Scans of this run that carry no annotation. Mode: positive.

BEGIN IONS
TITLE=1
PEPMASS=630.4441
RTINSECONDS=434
89.0613 4
133.0866 8
177.1126 6
283.2643 100
284.2674 20
285.2696 4
311.2947 9
312.2984 2
377.2138 2
END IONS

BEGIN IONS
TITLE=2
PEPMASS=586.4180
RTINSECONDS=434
89.0610 2
133.0869 5
177.1126 3
283.2640 100
284.2676 17
377.2154 2
END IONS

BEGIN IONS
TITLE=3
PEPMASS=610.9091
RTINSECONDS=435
89.0603 2
133.0867 6
177.1132 3
283.2641 100
284.2674 20
285.2695 2
311.2946 4
377.2151 3
421.2426 2
END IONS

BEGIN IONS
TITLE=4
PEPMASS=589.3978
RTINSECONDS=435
133.0867 3
177.1124 2
283.2644 100
284.2673 21
285.2707 2
377.2151 2
END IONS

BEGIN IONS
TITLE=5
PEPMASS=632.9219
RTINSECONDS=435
113.0637 5
133.0842 6
144.0809 5
175.0969 6
177.1121 12
185.1335 6
227.1241 8
245.1371 5
259.0537 6
283.1781 5
283.2629 100
284.2679 22
285.2683 7
289.1678 5
295.2545 5
311.2943 37
334.1696 8
349.1893 5
525.3027 5
564.3152 6
608.3349 6
630.4261 5
END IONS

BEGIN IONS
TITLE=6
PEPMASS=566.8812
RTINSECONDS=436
133.0865 4
177.1124 2
283.2634 100
284.2664 17
END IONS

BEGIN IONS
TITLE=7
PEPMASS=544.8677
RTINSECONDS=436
133.0861 3
283.2633 100
284.2664 16
END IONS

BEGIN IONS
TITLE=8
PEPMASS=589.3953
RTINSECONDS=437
89.0572 2
133.0853 8
177.1103 6
283.2628 100
284.2661 25
285.2703 5
311.2947 6
312.2961 2
333.1872 4
377.2126 3
421.2422 4
499.3499 2
569.3091 3
END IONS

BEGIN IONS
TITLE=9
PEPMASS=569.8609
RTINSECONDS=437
109.1011 2
133.0870 5
177.1127 3
283.2629 100
284.2661 30
285.2702 6
311.2952 3
377.2138 4
569.8602 60
END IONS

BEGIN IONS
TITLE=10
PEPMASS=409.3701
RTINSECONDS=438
89.0616 97
90.0647 37
105.0761 28
121.0708 37
133.0848 100
143.0892 26
151.0964 23
159.1151 25
174.0708 25
177.1690 25
180.0994 37
189.0925 29
195.1196 33
239.0620 25
251.0414 20
327.0781 25
338.3387 23
391.3391 34
391.7707 25
END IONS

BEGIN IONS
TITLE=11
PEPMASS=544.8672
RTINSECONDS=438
89.0606 2
133.0861 5
177.1114 3
283.2625 100
284.2650 21
285.2675 3
377.2143 4
END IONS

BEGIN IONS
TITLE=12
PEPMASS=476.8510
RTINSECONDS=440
89.0609 4
95.0867 2
133.0868 4
177.1096 2
283.2626 100
284.2661 22
333.1888 3
377.2153 2
457.2730 2
END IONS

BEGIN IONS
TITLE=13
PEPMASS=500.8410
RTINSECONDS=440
89.0604 2
95.0859 2
133.0865 3
283.2627 100
284.2657 21
285.2693 2
333.1855 2
377.2142 4
END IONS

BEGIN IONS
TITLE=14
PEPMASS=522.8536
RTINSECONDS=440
89.0623 4
95.0861 4
123.1151 2
131.0865 3
175.0944 4
184.0759 2
225.1618 4
262.1289 3
283.2628 100
284.2667 16
285.2702 6
311.2526 3
311.2949 6
339.1976 2
377.2121 3
422.2443 3
465.2751 4
481.3142 2
498.7708 3
520.3354 3
521.2972 2
521.3450 4
END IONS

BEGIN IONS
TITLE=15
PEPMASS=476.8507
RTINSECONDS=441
89.0616 4
95.0871 6
109.1015 2
123.1161 2
133.0856 5
251.0472 3
283.2630 100
284.2656 22
285.2714 5
307.1103 2
363.1695 3
377.2132 2
END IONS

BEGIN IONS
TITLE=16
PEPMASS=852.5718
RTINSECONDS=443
133.0849 1
283.2629 6
284.2654 8
285.2691 2
848.6166 1
849.5222 1
849.5743 1
849.5896 1
850.6102 1
852.5715 100
END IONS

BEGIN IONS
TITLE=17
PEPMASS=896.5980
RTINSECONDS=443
97.1087 5
116.0729 3
125.1096 3
133.0872 4
134.0927 4
184.0693 4
191.1052 3
239.0960 3
265.2594 3
269.1821 3
283.2329 3
283.2621 14
284.2661 8
285.2671 9
311.2929 4
395.3345 3
517.2948 3
797.4909 4
877.5394 3
892.6440 4
893.5704 3
896.5989 100
END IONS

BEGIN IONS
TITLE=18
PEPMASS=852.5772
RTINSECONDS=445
95.0902 40
117.0932 66
123.1172 64
133.0829 95
155.0682 50
175.1579 41
177.1116 45
179.1777 55
183.1351 54
185.0724 51
277.2103 48
283.2637 100
311.2970 54
351.2042 53
461.2947 45
622.4301 41
834.5129 50
848.5156 42
849.5599 63
849.6297 64
850.5522 41
850.7815 48
END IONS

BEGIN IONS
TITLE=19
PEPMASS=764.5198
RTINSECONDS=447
89.0605 13
99.0831 7
109.0821 9
109.1021 7
125.0964 9
166.0984 7
197.1736 7
221.1424 9
283.1486 7
283.2621 6
309.1766 7
311.2945 22
312.2991 8
313.3103 8
381.3373 7
421.2362 10
437.2121 8
709.4887 7
761.4796 9
761.4941 19
762.4965 10
764.5203 100
END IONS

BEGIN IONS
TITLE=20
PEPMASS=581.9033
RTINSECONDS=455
89.0595 18
90.0629 11
117.0900 9
133.0853 40
177.1131 19
221.1353 12
225.2517 9
267.1184 17
268.1229 10
283.1784 14
283.2646 14
311.2964 100
312.2979 29
313.2761 9
377.2088 19
378.2168 9
419.2173 17
427.3329 13
515.3521 9
523.2729 11
579.3898 37
580.3845 21
END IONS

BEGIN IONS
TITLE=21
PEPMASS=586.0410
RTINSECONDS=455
89.0609 8
95.0889 13
133.0874 23
147.0831 6
177.1120 18
227.1256 6
283.1846 9
310.9719 8
311.2941 100
312.2958 29
313.2982 11
377.2196 12
441.1849 7
463.2469 9
485.3096 6
499.3347 7
507.2755 7
514.3404 7
527.3552 8
583.3677 8
583.3981 9
584.3820 48
END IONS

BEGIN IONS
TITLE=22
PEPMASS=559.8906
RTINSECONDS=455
89.0593 59
133.0845 50
177.1123 100
199.0930 23
239.1535 19
261.1412 28
283.1792 19
289.1626 24
301.2089 28
311.2951 43
312.2961 25
333.1859 55
347.2527 19
375.1984 22
377.2114 55
378.2225 33
385.2499 24
413.2927 25
421.2397 20
443.2985 21
557.3564 21
558.3787 22
END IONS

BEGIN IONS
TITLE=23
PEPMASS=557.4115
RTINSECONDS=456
89.0610 26
95.0876 13
131.0719 12
133.0875 60
135.0830 11
163.1421 12
177.1121 32
221.1351 19
233.1179 12
261.1421 20
289.1648 17
311.2949 100
313.2693 12
333.1948 30
347.2572 21
377.2147 16
421.2404 15
452.2164 12
465.2668 14
525.2858 26
554.4088 52
555.4112 27
END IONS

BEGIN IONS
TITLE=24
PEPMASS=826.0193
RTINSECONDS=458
124.1226 6
133.0852 8
177.1100 11
178.1141 6
225.0043 6
239.1476 6
283.2631 7
309.2797 7
311.2933 100
312.2964 31
313.3036 8
344.2559 6
349.1765 6
377.2170 7
421.2919 6
481.2764 7
558.3866 6
570.3177 8
822.5600 14
823.5373 15
824.0328 6
826.0169 45
END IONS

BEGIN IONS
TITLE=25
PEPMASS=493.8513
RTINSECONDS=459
80.0593 28
89.0607 61
95.0630 24
133.0853 100
139.0777 29
177.1112 57
179.1788 25
203.1263 25
221.1386 31
283.1754 35
311.2920 48
314.3098 36
331.1768 34
333.1894 73
334.1917 24
375.1978 36
377.2158 64
401.2483 27
407.2020 27
421.2407 47
472.3373 30
481.2603 57
END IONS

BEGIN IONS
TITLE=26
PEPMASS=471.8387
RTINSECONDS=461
95.0871 73
107.0842 41
109.1021 69
124.1182 47
133.0872 72
137.1322 100
145.1190 45
149.1311 55
171.1179 76
177.1134 84
183.1081 40
185.1322 83
199.1521 43
201.1651 38
213.1696 43
241.1927 40
251.0498 45
362.1906 45
377.2190 45
393.2113 39
409.3404 49
437.2392 42
END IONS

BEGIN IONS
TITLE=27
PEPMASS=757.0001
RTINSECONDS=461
89.0601 3
133.0856 6
175.0955 2
177.1137 5
184.0712 2
283.1726 3
283.2633 2
311.2941 100
312.2977 25
313.2993 2
377.2147 2
755.4955 2
756.9978 3
END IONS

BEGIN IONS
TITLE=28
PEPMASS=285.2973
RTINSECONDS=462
83.0878 15
86.0788 12
88.0779 34
95.0889 13
97.1068 20
100.0797 9
102.0914 31
102.1170 12
107.0574 15
110.0994 12
116.1101 30
120.0957 11
130.1238 21
136.0857 17
144.1375 12
149.1311 11
158.1536 15
172.1680 21
186.1876 20
228.2476 12
241.2690 13
285.2952 100
END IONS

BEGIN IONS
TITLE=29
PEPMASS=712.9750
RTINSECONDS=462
89.0600 2
133.0866 6
177.1120 4
311.2944 100
312.2978 23
313.2997 2
377.2151 2
END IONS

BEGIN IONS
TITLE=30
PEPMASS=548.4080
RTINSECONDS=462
81.0693 19
87.0455 21
89.0612 91
97.1027 59
109.1026 27
111.1185 23
133.0857 99
134.0896 20
177.1125 100
178.1177 21
221.1384 23
239.1519 23
283.1744 29
305.1590 28
349.1842 35
393.2087 35
413.2818 21
437.2304 56
463.2458 20
473.3132 20
481.2614 35
525.2836 28
END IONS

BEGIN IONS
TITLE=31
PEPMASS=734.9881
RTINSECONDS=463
87.0453 2
117.0879 2
133.0872 10
149.0922 2
177.1136 6
221.1385 5
311.2938 100
312.2967 33
313.3013 3
314.3036 2
421.2497 3
508.2812 2
597.4418 2
733.4683 4
END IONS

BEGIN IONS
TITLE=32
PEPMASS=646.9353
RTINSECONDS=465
133.0863 5
177.1119 3
311.2939 100
312.2969 23
313.3005 3
END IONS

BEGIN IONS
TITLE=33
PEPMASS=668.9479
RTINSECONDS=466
89.0614 2
133.0859 8
177.1119 6
184.0724 2
283.1743 2
311.2931 100
312.2975 26
313.2991 3
END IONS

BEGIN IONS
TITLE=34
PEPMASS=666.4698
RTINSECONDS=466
85.1022 2
133.0863 5
177.1118 3
184.0744 6
311.2943 100
312.2964 13
313.2940 2
333.1868 2
377.2152 3
419.2246 2
421.2457 4
663.4830 3
END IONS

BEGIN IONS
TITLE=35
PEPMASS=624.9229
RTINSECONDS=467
133.0867 5
177.1122 2
311.2944 100
312.2972 20
313.2998 2
END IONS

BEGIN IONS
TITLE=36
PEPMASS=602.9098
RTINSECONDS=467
133.0865 3
177.1118 3
311.2943 100
312.2976 21
313.2998 3
377.2133 2
END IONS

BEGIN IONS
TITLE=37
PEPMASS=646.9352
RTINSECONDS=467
95.0856 4
119.0896 3
125.0969 4
133.0861 6
149.1348 4
167.1085 3
177.1114 5
201.1615 3
203.1844 3
213.1100 3
225.0047 3
227.1267 4
239.1486 3
297.1933 3
311.2942 100
311.3639 3
312.2963 28
313.3024 4
333.1884 4
421.2468 3
457.2895 3
613.3389 3
END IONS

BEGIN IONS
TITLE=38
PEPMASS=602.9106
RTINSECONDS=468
133.0860 3
177.1118 3
311.2945 100
312.2971 21
313.3000 3
377.2149 2
END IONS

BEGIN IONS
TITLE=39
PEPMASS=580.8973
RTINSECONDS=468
133.0865 4
177.1125 3
311.2947 100
312.2981 20
313.3003 3
END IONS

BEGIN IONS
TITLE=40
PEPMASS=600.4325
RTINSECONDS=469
89.0616 2
133.0859 5
177.1135 4
283.1746 2
311.2941 100
312.2963 22
333.1876 3
377.2128 4
END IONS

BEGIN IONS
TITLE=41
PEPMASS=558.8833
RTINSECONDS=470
133.0860 4
177.1114 2
311.2943 100
312.2976 22
313.3007 3
END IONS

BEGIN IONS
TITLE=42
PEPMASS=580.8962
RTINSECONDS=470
95.0862 3
133.0862 6
177.1126 3
311.2946 100
312.2978 28
313.2990 5
333.1906 2
377.2137 3
421.2399 2
END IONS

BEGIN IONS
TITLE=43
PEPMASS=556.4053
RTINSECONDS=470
89.0612 3
133.0860 7
177.1122 3
311.2941 100
312.2973 20
313.2997 3
377.2136 2
END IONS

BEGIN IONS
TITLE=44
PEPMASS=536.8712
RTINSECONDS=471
133.0858 3
177.1124 2
311.2948 100
312.2977 20
313.3004 2
377.2151 3
END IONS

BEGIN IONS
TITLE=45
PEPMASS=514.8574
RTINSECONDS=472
89.0601 2
95.0864 2
133.0858 3
311.2946 100
312.2976 20
313.3003 3
END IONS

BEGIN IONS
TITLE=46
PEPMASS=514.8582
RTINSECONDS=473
81.0707 2
95.0864 2
133.0865 4
177.1132 3
311.2946 100
312.2978 26
313.3017 4
333.1849 3
377.2165 3
421.2416 2
END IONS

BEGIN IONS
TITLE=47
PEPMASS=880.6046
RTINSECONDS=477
89.0613 2
227.1322 2
309.2733 1
311.2950 9
312.2986 9
313.3000 4
314.3054 1
397.3295 2
423.3244 1
877.5959 1
878.5886 1
880.6032 100
END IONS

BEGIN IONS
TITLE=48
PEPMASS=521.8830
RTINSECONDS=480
115.1107 34
117.0910 71
173.1528 91
175.1379 24
233.1741 32
255.1559 34
311.2203 34
331.2121 47
369.2627 100
371.2403 54
387.2675 52
389.2566 32
427.3006 30
429.2751 38
443.2921 23
445.3134 39
447.2939 76
503.3565 32
505.3368 42
519.3657 53
520.3563 31
END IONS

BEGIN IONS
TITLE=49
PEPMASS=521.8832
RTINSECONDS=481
115.1115 43
163.1123 36
173.1523 100
311.2193 44
331.2121 35
369.2639 60
371.2422 36
372.2440 29
428.3116 33
429.2796 52
445.3739 29
447.2961 29
487.3276 65
503.3521 27
505.3301 39
506.3361 34
519.3687 32
END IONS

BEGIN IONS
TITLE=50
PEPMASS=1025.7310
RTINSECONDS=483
101.0953 2
110.1099 2
115.1130 3
123.0845 2
125.0986 2
169.0941 1
173.1525 2
245.1169 2
284.2708 2
285.1948 2
347.2838 1
379.3062 2
563.4319 2
699.4127 1
1012.9119 1
1021.6688 2
1021.7661 2
1022.7857 3
1023.6379 2
1023.6496 2
1023.7098 2
1025.7302 100
END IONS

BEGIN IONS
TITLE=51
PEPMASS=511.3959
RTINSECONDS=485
99.0498 4
108.0571 4
109.1009 4
123.0424 4
139.1062 4
142.9395 8
173.1573 4
174.1602 4
177.1230 3
184.8911 4
191.1118 4
277.1442 4
281.0901 4
282.3301 4
387.2401 4
414.2209 4
472.3847 3
508.3597 6
508.5822 3
509.3774 7
511.3955 100
END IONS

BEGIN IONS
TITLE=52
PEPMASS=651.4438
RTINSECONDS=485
97.1035 12
107.0905 9
122.1054 11
123.0844 9
125.0980 12
137.1332 9
183.1036 9
184.0748 14
195.1033 10
197.0815 10
211.0951 25
311.2917 17
319.1658 9
337.1620 9
355.2188 9
455.3691 15
467.3542 9
477.3487 31
491.3279 11
519.3518 9
649.4262 64
651.4454 100
END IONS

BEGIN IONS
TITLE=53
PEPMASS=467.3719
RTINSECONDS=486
123.1175 5
136.0905 6
137.1349 8
147.1245 8
177.0959 7
187.1020 7
195.1378 7
213.1489 8
257.3061 6
269.1305 6
341.7782 7
360.1507 6
391.3463 7
423.3211 6
465.3337 9
467.3690 100
END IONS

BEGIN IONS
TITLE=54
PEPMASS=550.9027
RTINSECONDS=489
89.0609 34
115.1113 32
117.0905 39
133.0856 57
173.1546 90
177.1116 69
221.1385 40
333.1885 32
369.2600 47
371.2384 37
377.2159 47
387.2721 44
429.2814 33
543.3837 35
549.3727 100
END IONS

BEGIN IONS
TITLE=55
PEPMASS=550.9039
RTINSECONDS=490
115.1126 38
117.0908 55
133.0861 54
173.1540 100
175.1310 20
177.1128 44
221.1390 20
231.1945 22
233.1753 34
311.2175 32
369.2573 39
377.2136 30
387.2704 24
389.2489 26
427.3007 23
429.2826 21
549.3766 38
END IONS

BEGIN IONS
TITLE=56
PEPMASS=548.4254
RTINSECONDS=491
89.0592 28
115.1130 45
117.0896 76
133.0852 43
173.1537 100
177.1112 43
189.1126 20
211.0973 19
227.1285 40
231.1951 24
255.1525 23
311.2179 40
341.3062 20
369.2632 43
371.2423 30
427.2998 27
429.2830 31
447.2969 18
487.3241 24
503.3611 25
543.3887 19
545.3698 22
END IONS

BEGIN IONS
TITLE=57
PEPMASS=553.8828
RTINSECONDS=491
95.0844 1
115.1115 2
117.0931 1
173.1519 4
255.1563 1
311.2215 2
369.2656 2
371.2365 2
377.2083 1
429.2830 2
447.2857 1
487.3219 2
551.3927 8
553.8830 100
END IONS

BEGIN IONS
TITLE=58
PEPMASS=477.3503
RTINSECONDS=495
79.9029 4
115.0789 3
139.0778 4
149.0168 4
161.1363 5
175.1047 3
225.0406 3
239.0915 3
283.2602 5
299.0639 3
305.1348 5
306.1370 5
307.0946 3
349.2726 4
362.1884 3
377.2167 6
475.3521 4
477.3527 100
END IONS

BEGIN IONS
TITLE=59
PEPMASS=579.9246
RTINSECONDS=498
115.1119 28
117.0911 44
173.1540 100
231.1947 39
233.1742 14
249.2064 12
263.1638 17
311.2184 39
331.2025 12
369.2602 25
371.2386 17
387.2720 19
427.3056 23
429.2824 14
430.2831 12
485.3436 14
487.3243 18
503.3548 18
543.3831 19
563.3802 12
577.4081 24
END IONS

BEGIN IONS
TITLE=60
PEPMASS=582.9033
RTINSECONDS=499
117.0931 1
153.0925 1
173.1523 5
174.1567 1
183.1035 1
231.1948 3
293.1721 1
311.2154 2
313.1987 1
339.3214 2
369.2607 2
371.2390 2
372.2419 1
387.2686 1
427.2994 2
429.2823 1
543.3876 1
549.4135 1
563.3790 1
564.3795 1
582.9041 100
END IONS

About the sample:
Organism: Homo sapiens
Acquired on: maXis
Study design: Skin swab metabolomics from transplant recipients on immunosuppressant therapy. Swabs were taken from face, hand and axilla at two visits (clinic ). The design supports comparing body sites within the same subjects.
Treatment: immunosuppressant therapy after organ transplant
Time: clinic visit
Method: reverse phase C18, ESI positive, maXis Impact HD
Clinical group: transplant recipients, chronic illness
Material: hand skin swab
Extract: methanol 100%
Side: Right
Dataset: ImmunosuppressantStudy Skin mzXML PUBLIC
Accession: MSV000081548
